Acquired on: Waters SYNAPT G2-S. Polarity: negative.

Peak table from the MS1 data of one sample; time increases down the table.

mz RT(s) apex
318.137 185 1.0e3
305.158 185 8.1e2
536.125 185 8.0e2
387.103 185 7.5e2
348.150 185 7.3e2
524.211 185 6.7e2
273.170 185 6.7e2
292.046 185 6.0e2
333.154 185 5.4e2
503.078 185 4.7e2
226.017 185 4.2e2
247.023 185 3.2e2
257.082 185 3.2e2
415.196 185 3.1e2
419.027 185 2.4e2
272.022 186 1.9e3
258.134 186 1.9e3
309.102 186 1.8e3
287.149 186 1.3e3
398.112 186 1.3e3
346.131 186 9.8e2
475.084 186 9.1e2
365.179 186 8.4e2
380.173 186 6.8e2
299.106 186 6.7e2
227.037 186 5.5e2
515.073 186 4.6e2
328.137 186 4.4e2
279.042 186 2.8e2
327.143 186 2.5e2
330.100 186 2.5e2
359.132 187 2.4e3
289.164 187 2.2e3
240.123 187 2.1e3
373.148 187 1.6e3
231.086 187 8.7e2
333.121 187 4.0e2
321.153 187 3.8e2
257.140 187 2.8e2
429.077 187 2.2e2
209.045 189 2.4e3
283.154 189 1.5e3
223.062 189 7.8e2
222.077 190 3.6e3
211.061 190 2.8e3
342.098 190 6.5e2
269.101 190 4.9e2
192.066 190 4.7e2
139.113 190 4.6e2
124.007 190 4.6e2
411.128 190 2.9e2
146.962 190 2.4e2
404.180 191 2.8e3
379.210 191 1.3e3
262.111 191 1.2e3
489.138 191 1.1e3
174.956 191 8.3e2
447.184 191 6.9e2
372.144 191 4.5e2
315.180 191 4.3e2
145.014 191 3.0e2
248.092 192 1.8e3
358.148 192 1.8e3
266.139 192 1.5e3
431.188 192 1.1e3
243.123 192 1.1e3
317.160 192 8.0e2
199.134 192 7.9e2
157.086 192 3.8e2
164.072 192 2.8e2
445.200 192 2.2e2
175.025 193 3.3e3
276.090 193 2.7e3
363.163 193 2.3e3
403.195 193 2.3e3
171.102 193 2.1e3
383.130 193 2.1e3
415.120 193 1.2e3
439.160 193 1.1e3
128.035 193 1.1e3
461.141 193 1.1e3
162.023 193 9.0e2
226.108 193 8.6e2
215.129 193 6.4e2
349.142 193 4.8e2
115.077 193 4.6e2
429.174 193 4.4e2
389.142 193 4.3e2
314.053 193 3.0e2
266.101 193 2.9e2
260.148 193 2.6e2
265.106 193 2.6e2
397.019 193 2.3e2
217.144 194 2.8e3
272.053 194 1.2e3
248.005 194 1.2e3
403.159 194 9.2e2
417.211 194 7.8e2
439.157 194 6.3e2
223.080 194 5.3e2
212.092 194 4.7e2
285.132 194 4.3e2
461.071 194 4.0e2
260.151 194 2.8e2
195.114 195 2.2e3
167.071 195 4.4e2
391.138 195 4.1e2
255.123 195 4.1e2
241.126 195 3.0e2
539.114 195 2.6e2
271.154 196 1.9e3
385.148 196 1.4e3
269.045 196 1.2e3
375.128 196 9.9e2
508.219 196 9.1e2
306.137 196 8.5e2
256.027 196 6.2e2
451.155 196 6.2e2
427.156 196 5.3e2
284.149 196 4.4e2
376.144 196 3.2e2
543.041 196 3.1e2
267.029 197 3.7e3
303.108 197 2.1e3
435.220 197 1.8e3
308.153 197 1.1e3
193.035 197 7.8e2
309.101 197 6.4e2
511.046 197 5.5e2
525.264 197 4.2e2
249.008 197 3.5e2
335.169 197 3.1e2
463.086 197 2.6e2
287.022 197 2.4e2
467.056 198 1.1e3
389.179 198 9.6e2
306.994 198 8.3e2
285.169 198 5.0e2
280.118 198 5.0e2
447.221 198 3.2e2
350.126 198 3.1e2
475.083 198 3.0e2
272.151 198 2.7e2
297.133 198 2.5e2
359.133 200 2.5e3
258.134 200 1.9e3
418.205 200 1.7e3
238.072 200 1.1e3
407.190 200 6.2e2
346.133 200 5.2e2
405.173 200 3.7e2
681.192 200 2.4e2
223.108 201 2.6e3
419.225 201 8.9e2
425.177 201 8.5e2
186.113 201 8.4e2
313.126 201 8.0e2
267.124 201 6.4e2
287.185 201 6.1e2
273.169 201 5.6e2
194.082 201 4.3e2
828.212 201 3.4e2
365.033 201 3.2e2
383.130 202 2.8e3
224.093 202 1.6e3
179.035 202 4.0e2
257.013 202 3.8e2
597.117 202 3.5e2
183.102 202 2.9e2
481.095 202 2.6e2
461.106 203 3.5e3
499.155 203 2.0e3
248.092 203 1.7e3
575.140 203 1.4e3
545.159 203 1.0e3
301.143 203 8.1e2
429.209 203 8.0e2
231.124 203 7.3e2
277.002 203 6.1e2
577.096 203 5.2e2
372.164 203 4.2e2
353.179 203 3.7e2
216.123 203 3.7e2
609.140 203 2.7e2
164.072 203 2.6e2
237.040 204 3.6e3
113.024 204 2.6e3
206.082 204 2.3e3
645.209 204 2.0e3
497.066 204 1.5e3
555.109 204 9.9e2
356.988 204 6.3e2
115.004 204 5.8e2
329.121 204 4.5e2
360.137 204 4.4e2
336.963 204 4.1e2
279.124 204 3.0e2
305.118 204 2.9e2
453.171 205 3.5e3
399.164 205 2.6e3
197.082 205 2.0e3
459.091 205 1.1e3
331.139 205 8.7e2
412.105 205 5.4e2
195.103 205 4.5e2
359.168 205 4.3e2
441.171 205 4.0e2
227.128 205 2.4e2
773.387 206 1.8e3
185.082 206 1.5e3
435.220 206 1.5e3
321.153 206 1.2e3
200.129 206 1.0e3
348.170 206 8.4e2
281.139 206 5.2e2
237.113 206 4.9e2
499.086 206 2.8e2
404.194 206 2.6e2
180.912 206 2.3e2
418.205 207 7.8e2
388.177 207 7.5e2
228.124 207 7.4e2
477.099 207 5.5e2
269.139 207 5.2e2
448.218 207 3.3e2
336.147 207 2.7e2
360.148 207 2.4e2
443.191 207 2.4e2
247.155 208 2.1e3
186.113 208 2.0e3
283.153 208 8.3e2
264.123 208 7.9e2
282.134 208 7.9e2
389.179 208 6.4e2
317.196 208 5.6e2
236.094 208 4.0e2
735.374 208 3.9e2
471.160 208 3.8e2
473.199 208 3.7e2
377.143 209 2.8e3
489.100 209 2.2e3
533.162 209 1.8e3
407.095 209 1.4e3
313.070 209 1.1e3
377.195 209 9.6e2
244.081 209 6.1e2
319.138 209 5.5e2
237.079 209 4.8e2
289.120 209 3.0e2
273.076 211 3.2e3
327.107 211 2.4e3
507.148 211 2.0e3
505.131 211 1.4e3
517.157 211 1.1e3
487.122 211 6.5e2
813.355 211 6.2e2
301.164 211 5.9e2
160.040 211 4.8e2
445.158 211 4.1e2
388.000 211 3.3e2
318.136 211 2.5e2
141.092 212 3.2e3
445.075 212 3.1e3
606.253 212 2.8e3
628.235 212 1.6e3
207.063 212 1.6e3
508.218 212 9.7e2
142.087 212 8.4e2
261.134 212 7.6e2
243.122 212 6.7e2
333.190 212 5.1e2
523.174 212 3.8e2
265.109 212 3.6e2
285.006 212 3.4e2
256.154 212 3.4e2
139.113 212 3.1e2
527.112 212 2.8e2
223.095 212 2.6e2
491.114 213 7.0e2
389.141 213 6.2e2
339.191 213 5.9e2
431.151 213 4.5e2
419.189 213 4.5e2
604.199 213 3.8e2
483.110 213 3.1e2
371.079 214 2.2e3
240.123 214 1.3e3
258.134 214 6.8e2
171.066 214 2.8e2
197.081 214 2.3e2
242.139 215 3.6e3
309.144 215 2.9e3
321.155 215 2.2e3
380.173 215 1.1e3
469.071 215 8.2e2
459.083 215 7.2e2
406.206 215 7.1e2
502.015 215 6.9e2
351.014 215 4.7e2
132.049 215 4.2e2
337.997 215 4.0e2
392.185 215 3.6e2
127.077 215 3.0e2
286.036 215 2.9e2
348.109 215 2.3e2
231.124 216 1.3e3
417.211 216 1.2e3
328.085 216 8.1e2
174.956 216 7.8e2
339.052 216 5.8e2
269.175 216 4.6e2
259.119 216 3.3e2
381.157 216 2.7e2
410.179 216 2.6e2
371.131 216 2.3e2
225.113 216 2.3e2
413.143 217 9.7e2
237.078 217 4.6e2
511.051 217 4.3e2
319.210 217 2.8e2
453.170 217 2.7e2
281.138 217 2.4e2
489.064 218 2.9e3
359.133 218 2.0e3
177.095 218 1.1e3
371.169 218 9.5e2
248.096 218 9.3e2
399.125 218 7.9e2
566.125 218 5.9e2
273.170 218 5.2e2
461.067 218 4.8e2
359.169 218 3.2e2
375.037 218 3.0e2
149.061 218 2.9e2
441.173 218 2.9e2
360.142 218 2.8e2
383.170 219 3.1e3
193.035 219 1.7e3
520.181 219 5.2e2
415.195 219 4.3e2
172.076 219 4.0e2
215.128 219 3.9e2
386.999 219 3.8e2
523.091 219 3.3e2
480.108 219 3.0e2
366.020 219 3.0e2
273.007 220 1.5e3
457.159 220 1.4e3
171.139 220 1.3e3
336.071 220 1.1e3
361.148 220 1.1e3
252.085 220 9.3e2
330.100 220 5.9e2
391.181 220 5.8e2
284.023 220 4.9e2
362.163 220 4.3e2
449.200 220 3.9e2
375.165 220 3.8e2
401.090 220 2.7e2
251.129 220 2.6e2
214.965 220 2.3e2
449.106 222 2.1e3
240.124 222 1.9e3
218.049 222 1.8e3
348.147 222 1.3e3
284.110 222 1.2e3
316.047 222 8.7e2
445.074 222 8.6e2
198.113 222 7.2e2
273.075 222 6.5e2
624.203 222 6.3e2
637.134 222 2.9e2
273.040 223 3.3e3
658.152 223 2.3e3
517.039 223 2.0e3
241.087 223 1.9e3
227.165 223 8.5e2
252.033 223 7.1e2
121.029 223 5.9e2
237.080 223 5.3e2
421.041 223 5.2e2
297.170 223 4.3e2
196.097 223 3.6e2
124.007 223 3.0e2
157.014 223 2.9e2
381.009 223 2.8e2
365.157 223 2.8e2
628.124 223 2.6e2
501.068 224 1.8e3
435.221 224 1.4e3
175.097 224 1.3e3
269.067 224 1.3e3
516.087 224 6.2e2
507.083 224 4.7e2
135.045 224 4.5e2
145.014 224 3.0e2
257.102 224 2.7e2
441.083 225 1.1e3
399.163 225 1.0e3
267.123 225 8.3e2
